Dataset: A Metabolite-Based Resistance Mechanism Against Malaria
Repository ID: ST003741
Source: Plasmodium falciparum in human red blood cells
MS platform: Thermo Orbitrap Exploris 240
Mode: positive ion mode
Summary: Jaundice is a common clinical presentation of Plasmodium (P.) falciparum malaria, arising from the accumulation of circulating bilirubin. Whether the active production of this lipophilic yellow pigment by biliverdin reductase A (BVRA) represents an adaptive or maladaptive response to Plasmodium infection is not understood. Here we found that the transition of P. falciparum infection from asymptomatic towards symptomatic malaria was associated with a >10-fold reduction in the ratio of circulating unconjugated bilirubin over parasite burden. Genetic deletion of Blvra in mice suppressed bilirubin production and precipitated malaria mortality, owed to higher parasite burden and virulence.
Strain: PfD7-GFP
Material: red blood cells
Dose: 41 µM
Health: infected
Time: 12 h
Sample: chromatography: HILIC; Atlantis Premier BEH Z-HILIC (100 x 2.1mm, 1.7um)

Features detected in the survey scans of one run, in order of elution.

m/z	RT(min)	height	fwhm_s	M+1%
800.102	15.80	3.6e5	13	-
892.879	15.80	3.0e5	10	-
503.318	15.80	3.0e5	6	-
844.001	15.80	2.9e5	11	-
800.049	15.80	2.9e5	13	-
800.260	15.80	2.9e5	21	-
794.051	15.80	2.9e5	18	-
839.776	15.80	2.7e5	5	-
779.790	15.80	2.7e5	19	-
837.997	15.80	2.6e5	7	95
794.102	15.80	2.4e5	15	-
758.851	15.80	2.4e5	9	-
896.348	15.80	2.2e5	13	-
839.610	15.80	2.2e5	20	-
307.083	15.80	2.1e5	8	-
890.293	15.80	2.1e5	6	-
890.174	15.80	2.0e5	6	-
714.642	15.80	2.0e5	16	-
843.054	15.80	2.0e5	11	199
805.583	15.80	1.9e5	21	-
755.000	15.80	1.8e5	7	-
857.067	15.80	1.7e5	12	-
68.241	15.80	1.6e5	6	-
845.887	15.80	1.6e5	9	-
887.585	15.80	1.6e5	16	-
800.420	15.80	1.5e5	18	-
760.247	15.80	1.4e5	11	-
88.562	15.80	1.3e5	69	-
714.809	15.80	1.3e5	15	-
894.704	15.80	1.3e5	14	-
93.494	15.80	1.3e5	65	-
93.501	15.80	1.1e5	31	-
840.499	15.82	4.9e5	10	-
892.998	15.82	4.3e5	17	56
893.411	15.82	4.2e5	9	-
838.051	15.82	4.0e5	5	65
889.763	15.82	4.0e5	27	-
841.834	15.82	3.9e5	6	-
779.700	15.82	3.8e5	53	-
798.157	15.82	3.5e5	5	-
891.998	15.82	3.3e5	6	-
889.880	15.82	3.3e5	40	-
796.104	15.82	3.2e5	6	-
844.273	15.82	3.0e5	22	158
891.588	15.82	2.9e5	8	-
892.938	15.82	2.7e5	6	-
666.069	15.82	2.7e5	10	-
889.586	15.82	2.6e5	22	-
841.943	15.82	2.4e5	18	-
837.387	15.82	2.0e5	16	-
714.725	15.82	1.9e5	15	-
93.482	15.82	1.8e5	62	-
799.839	15.82	1.7e5	33	-
798.842	15.82	1.4e5	7	-
885.409	15.82	1.4e5	7	130
93.464	15.82	1.2e5	63	-
896.875	15.82	1.2e5	8	-
896.996	15.82	1.1e5	12	-
846.164	15.82	1.1e5	7	-
175.119	15.82	9.3e4	7	-
890.411	15.84	5.5e5	15	-
779.335	15.84	3.0e5	17	-
846.886	15.84	2.4e5	54	-
795.946	15.84	2.1e5	8	-
839.553	15.84	1.9e5	23	-
885.522	15.84	1.8e5	11	84
98.974	15.84	1.3e5	20	-
669.078	15.84	1.2e5	10	-
98.968	15.84	1.1e5	15	-
98.981	15.84	1.1e5	18	-
800.525	15.84	1.1e5	18	-
671.075	15.84	9.4e4	6	-
893.057	15.85	4.6e5	11	-
888.056	15.85	3.2e5	14	64
802.312	15.85	2.7e5	7	-
170.117	15.85	2.3e5	76	-
636.144	15.85	2.3e5	12	-
796.474	15.85	2.1e5	18	-
714.892	15.85	2.0e5	8	-
887.819	15.85	2.0e5	6	-
802.261	15.85	1.9e5	20	-
93.488	15.85	1.7e5	61	-
889.467	15.85	1.5e5	34	-
845.775	15.85	1.4e5	8	-
651.105	15.85	1.3e5	11	-
886.584	15.85	1.3e5	8	-
889.408	15.85	1.3e5	10	-
98.961	15.85	1.0e5	14	-
838.776	15.87	5.5e5	5	-
840.276	15.87	3.9e5	10	-
840.221	15.87	3.1e5	30	-
844.110	15.87	3.0e5	6	-
794.788	15.87	2.9e5	9	-
800.155	15.87	2.7e5	12	-
837.164	15.87	2.6e5	11	-
887.230	15.87	2.6e5	12	-
793.946	15.87	2.6e5	15	-
887.997	15.87	2.3e5	18	-
758.501	15.87	2.1e5	4	-
891.294	15.87	1.8e5	19	-
794.577	15.87	1.8e5	12	-
798.632	15.87	1.7e5	16	-
850.392	15.87	1.4e5	5	-
892.701	15.87	1.2e5	6	-
843.889	15.88	5.1e5	11	66
889.526	15.88	3.2e5	7	-
889.998	15.88	2.7e5	27	-
885.463	15.88	2.6e5	7	-
892.292	15.88	2.5e5	13	-
842.944	15.88	2.2e5	25	-
760.148	15.88	2.0e5	10	-
801.317	15.88	1.3e5	6	-
893.469	15.90	3.4e5	9	-
838.554	15.90	2.7e5	6	-
842.054	15.90	2.6e5	28	-
839.999	15.90	2.4e5	7	-
894.232	15.90	2.2e5	19	-
805.687	15.90	2.1e5	26	-
188.128	15.90	1.8e5	80	-
756.949	15.90	1.6e5	11	-
803.628	15.90	1.3e5	5	-
843.499	15.91	5.0e5	29	-
840.944	15.91	4.5e5	6	-
759.251	15.91	4.2e5	36	-
842.889	15.91	2.6e5	9	-
845.051	15.91	2.0e5	5	-
885.632	15.91	2.0e5	10	-
796.052	15.91	1.9e5	9	-
896.641	15.91	1.4e5	8	-
805.475	15.91	1.2e5	16	-
759.301	15.93	4.9e5	5	-
889.704	15.93	3.0e5	40	-
891.468	15.93	2.2e5	14	-
894.581	15.93	1.3e5	9	-
847.604	15.93	1.2e5	7	-
723.478	15.94	1.7e5	27	-
885.687	15.94	1.6e5	7	-
802.419	15.94	1.5e5	14	-
886.408	15.94	1.1e5	4	-
857.669	15.96	3.3e5	10	-
759.100	15.96	2.5e5	6	-
887.289	15.96	2.4e5	10	-
892.760	15.96	1.7e5	8	-
795.368	15.96	1.3e5	14	-
887.114	15.96	1.3e5	11	-
845.833	15.96	1.1e5	8	-
845.164	15.97	1.6e5	8	-
287.080	15.97	9.3e4	7	-
144.065	15.97	7.7e4	14	-
759.601	15.99	4.2e5	7	-
838.831	15.99	3.4e5	59	-
794.840	15.99	3.3e5	9	-
889.646	15.99	3.0e5	15	-
759.151	15.99	2.9e5	11	-
893.529	15.99	2.5e5	24	-
882.466	15.99	2.2e5	17	-
839.165	15.99	2.2e5	8	-
891.585	15.99	2.2e5	8	-
843.220	15.99	1.3e5	19	-
758.751	15.99	1.2e5	5	-
88.574	15.99	1.2e5	71	-
184.180	15.99	9.1e4	13	-
893.877	16.00	2.3e5	31	-
838.386	16.00	2.3e5	6	-
885.577	16.00	1.7e5	23	-
887.466	16.00	1.5e5	12	-
802.155	16.00	1.2e5	9	-
114.091	16.00	9.1e4	12	-
799.052	16.02	3.8e5	17	-
844.552	16.02	3.5e5	16	-
894.112	16.02	3.0e5	56	-
843.000	16.02	2.1e5	12	-
888.350	16.02	1.7e5	9	-
688.501	16.02	1.5e5	12	-
795.421	16.02	1.5e5	9	-
758.050	16.02	1.4e5	8	-
755.002	16.02	1.2e5	8	-
757.051	16.04	5.3e5	31	130
842.221	16.04	3.4e5	9	-
891.939	16.04	3.0e5	8	-
838.220	16.04	2.5e5	16	-
760.199	16.04	1.7e5	10	-
846.609	16.04	1.6e5	8	-
840.831	16.04	1.4e5	8	-
887.937	16.04	1.3e5	17	-
765.553	16.04	1.3e5	6	-
758.351	16.04	1.2e5	5	-
888.702	16.04	9.1e4	5	-
114.055	16.04	7.0e4	8	-
844.496	16.05	5.1e5	16	-
889.822	16.05	3.4e5	13	-
759.652	16.05	3.2e5	15	-
797.632	16.05	2.4e5	19	-
794.892	16.05	2.4e5	6	74
800.313	16.05	1.9e5	9	-
714.725	16.05	1.7e5	13	-
798.944	16.05	1.6e5	12	-
896.760	16.05	1.5e5	11	-
839.387	16.05	1.5e5	5	142
754.849	16.05	1.3e5	8	-
